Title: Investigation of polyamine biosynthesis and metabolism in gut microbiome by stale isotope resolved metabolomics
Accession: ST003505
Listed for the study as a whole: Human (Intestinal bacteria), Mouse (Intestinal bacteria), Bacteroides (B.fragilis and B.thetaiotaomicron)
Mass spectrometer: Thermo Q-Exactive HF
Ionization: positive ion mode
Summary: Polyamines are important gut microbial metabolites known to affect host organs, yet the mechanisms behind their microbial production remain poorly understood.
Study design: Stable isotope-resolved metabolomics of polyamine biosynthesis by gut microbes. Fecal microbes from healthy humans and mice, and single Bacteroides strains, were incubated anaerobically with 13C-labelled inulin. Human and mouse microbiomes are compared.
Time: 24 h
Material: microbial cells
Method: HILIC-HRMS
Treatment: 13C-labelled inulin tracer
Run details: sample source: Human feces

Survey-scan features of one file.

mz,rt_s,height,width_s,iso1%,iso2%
118.083,582,2.8e5,2,-,-
100.076,584,1.3e6,4,-,-
102.124,584,5.0e5,5,-,-
103.125,584,2.1e5,3,-,-
131.034,584,2.7e5,10,-,-
216.030,584,2.4e5,4,-,-
207.125,584,2.0e5,11,-,-
84.045,585,2.6e6,4,-,-
60.045,585,1.3e6,5,-,-
134.063,585,8.1e5,13,-,-
148.065,585,8.0e5,8,-,-
145.122,585,4.7e5,16,-,-
102.155,585,4.4e5,5,-,-
113.107,585,2.5e5,5,-,-
148.044,585,2.1e5,3,-,-
261.242,586,1.8e6,40,19,-
132.056,586,1.2e6,10,-,-
177.021,586,1.1e6,8,3,-
391.284,586,1.0e6,7,-,-
251.185,586,9.9e5,55,-,-
276.166,586,8.9e5,12,-,-
138.058,586,8.5e5,5,-,-
175.108,586,8.3e5,10,-,-
193.143,586,5.7e5,12,-,-
249.108,586,5.4e5,10,-,-
275.171,586,5.0e5,11,-,-
158.117,586,3.0e5,7,-,-
336.310,586,2.7e5,6,-,-
319.284,586,2.6e5,3,-,-
233.124,586,2.3e5,3,-,-
148.042,586,2.3e5,2,-,-
137.132,586,2.1e5,7,-,-
137.059,586,2.1e5,6,-,-
151.974,586,2.1e5,4,-,-
242.015,586,2.0e5,2,-,-
84.045,586,2.3e6,2,-,-
102.100,586,4.0e5,2,-,-
99.081,586,3.2e5,4,-,-
77.043,586,3.2e5,2,-,-
119.107,586,2.3e5,4,-,-
138.058,587,6.0e5,3,-,-
70.066,588,2.1e5,6,-,-
102.125,590,7.2e5,6,-,-
76.040,592,2.7e6,2,-,-
104.071,592,1.9e6,3,-,-
136.021,592,1.9e6,37,-,-
60.045,592,1.2e6,5,-,-
101.060,592,1.2e6,5,-,-
116.034,592,1.1e6,14,-,-
138.058,592,9.2e5,4,-,-
152.074,592,9.1e5,2,-,-
172.071,592,3.2e5,10,-,-
176.111,592,3.0e5,14,-,-
75.064,592,2.0e5,4,-,-
189.090,592,2.6e6,16,-,-
160.080,592,9.0e5,12,-,-
219.097,592,7.3e5,11,-,-
333.188,592,7.2e5,12,14,-
249.166,592,7.0e5,16,-,-
248.113,592,6.9e5,7,15,-
250.169,592,6.5e5,15,-,-
242.186,592,5.5e5,12,-,-
251.173,592,5.3e5,16,-,-
305.182,592,4.8e5,5,19,-
201.087,592,3.9e5,5,-,-
346.208,592,2.7e5,9,-,-
372.190,592,2.5e5,17,-,-
188.087,592,2.4e5,19,-,-
253.179,592,2.0e5,14,-,-
198.085,593,3.8e5,10,-,-
118.086,595,2.6e6,2,-,-
73.065,595,2.5e6,7,4,-
133.086,595,1.6e6,2,-,-
116.034,595,1.4e6,3,-,-
113.071,595,7.4e5,10,-,-
88.076,595,7.2e5,2,-,-
131.082,595,3.1e5,3,-,-
86.061,595,2.6e5,2,-,-
90.055,595,2.3e5,6,-,-
111.056,595,2.1e5,2,-,-
88.040,595,2.1e6,5,11,-
90.047,595,1.8e6,4,-,-
179.065,595,1.8e6,13,-,-
135.048,595,1.6e6,5,-,-
76.040,595,1.0e6,3,-,-
116.071,595,6.9e5,12,-,-
76.031,595,5.7e5,12,-,-
177.100,595,4.8e5,10,-,-
70.066,595,4.7e5,3,-,-
103.125,595,4.5e5,3,-,-
120.066,595,3.5e5,12,-,-
104.135,595,2.2e5,2,-,-
527.290,595,2.1e5,1,-,-
162.076,595,2.0e5,11,-,-
130.098,595,2.0e5,10,-,-
116.034,596,1.0e6,2,-,-
161.055,597,4.9e5,14,-,-
118.086,597,1.8e6,2,-,-
70.066,597,3.7e5,2,-,-
182.075,597,2.1e5,12,-,-
116.034,598,1.6e6,2,-,-
158.045,598,1.4e6,12,18,-
122.063,598,6.7e5,11,-,-
221.160,598,5.9e5,14,-,-
180.069,598,5.8e5,13,-,-
223.166,598,2.3e5,10,-,-
252.176,598,2.3e5,15,-,-
222.163,599,2.2e5,15,-,-
118.086,599,1.7e6,5,-,-
258.984,599,1.6e6,23,-,-
119.044,599,1.3e6,14,-,-
163.061,599,1.1e6,12,-,-
115.087,599,2.4e5,6,-,-
198.037,599,2.0e5,9,-,-
74.024,600,5.8e5,14,-,-
224.170,600,3.9e5,12,-,-
70.066,600,3.3e5,3,-,-
136.051,600,2.2e6,14,-,-
88.040,600,2.1e6,7,-,-
104.071,600,1.1e6,2,-,-
102.125,600,4.9e5,7,-,-
200.044,600,4.1e5,11,-,-
245.113,601,1.1e6,12,-,-
225.173,601,3.4e5,13,-,-
336.140,603,2.6e5,11,-,-
284.171,604,9.7e5,18,-,-
310.113,604,3.2e5,11,-,-
142.589,604,2.4e5,16,-,-
148.034,604,3.2e5,6,-,-
223.091,605,2.2e5,12,-,-
249.108,605,4.8e5,15,16,-
206.093,605,2.0e5,12,-,-
479.170,606,2.0e5,8,-,-
74.097,607,2.3e6,11,-,-
80.050,607,2.2e6,9,-,-
104.071,607,1.4e6,10,-,-
118.086,607,1.1e6,2,-,-
148.034,607,5.1e5,3,-,-
103.134,607,2.2e5,17,-,-
276.166,610,1.6e6,10,10,6
244.129,610,4.2e5,13,14,-
365.105,610,3.5e5,11,12,-
248.160,610,1.9e6,18,-,-
332.192,610,3.5e5,21,-,-
308.064,610,3.2e5,18,-,-
270.100,610,3.2e5,12,29,-
362.203,610,2.5e5,12,26,-
112.051,610,2.2e5,14,-,-
104.071,611,1.2e6,2,-,-
148.034,611,7.8e5,4,-,-
74.097,612,2.9e6,6,-,-
133.086,612,1.1e6,4,-,-
118.086,612,9.5e5,4,-,-
102.125,612,4.3e5,13,-,-
255.046,612,2.6e5,16,-,-
118.086,613,6.1e5,1,-,-
277.123,613,2.0e5,11,-,-
80.050,614,1.6e6,1,-,-
104.071,614,1.0e6,1,-,-
276.119,614,1.4e6,23,-,-
258.145,614,1.0e6,11,14,-
237.054,614,2.5e5,16,-,-
104.071,615,1.8e6,6,-,-
133.086,615,1.6e6,3,8,-
173.021,615,1.5e6,17,-,-
118.086,615,1.0e6,7,-,-
151.983,615,5.6e5,13,-,-
147.030,615,4.6e5,21,-,-
134.081,615,4.4e5,16,-,-
148.023,615,3.8e5,21,15,-
103.125,615,2.9e5,6,-,-
247.128,615,2.3e5,10,19,-
275.135,616,3.8e5,9,-,-
205.082,617,4.3e5,12,-,-
74.097,617,1.9e6,2,-,-
360.198,617,3.0e5,12,-,-
214.014,617,2.9e5,20,-,-
347.192,617,2.5e5,13,-,-
193.032,617,2.3e5,19,-,-
102.125,617,3.7e5,5,-,-
192.024,619,2.2e5,10,-,-
192.041,620,2.2e5,5,-,-
80.050,621,1.9e6,7,-,-
133.086,621,9.8e5,5,-,-
148.034,623,1.0e6,5,-,-
192.042,623,2.2e5,3,-,-
371.101,623,7.6e5,2,-,-
104.071,624,8.5e5,3,-,-
133.086,625,8.8e5,2,-,-
325.043,625,7.2e5,15,-,-
241.018,625,2.0e5,13,-,-
206.012,626,1.2e6,19,-,-
148.034,626,7.6e5,3,-,-
330.059,626,3.6e5,16,-,-
396.191,626,2.9e5,20,-,-
392.178,626,2.5e5,19,36,-
80.050,627,1.7e6,2,-,-
242.034,627,1.9e6,12,-,-
263.013,627,6.9e5,11,-,-
177.999,627,6.2e5,13,-,-
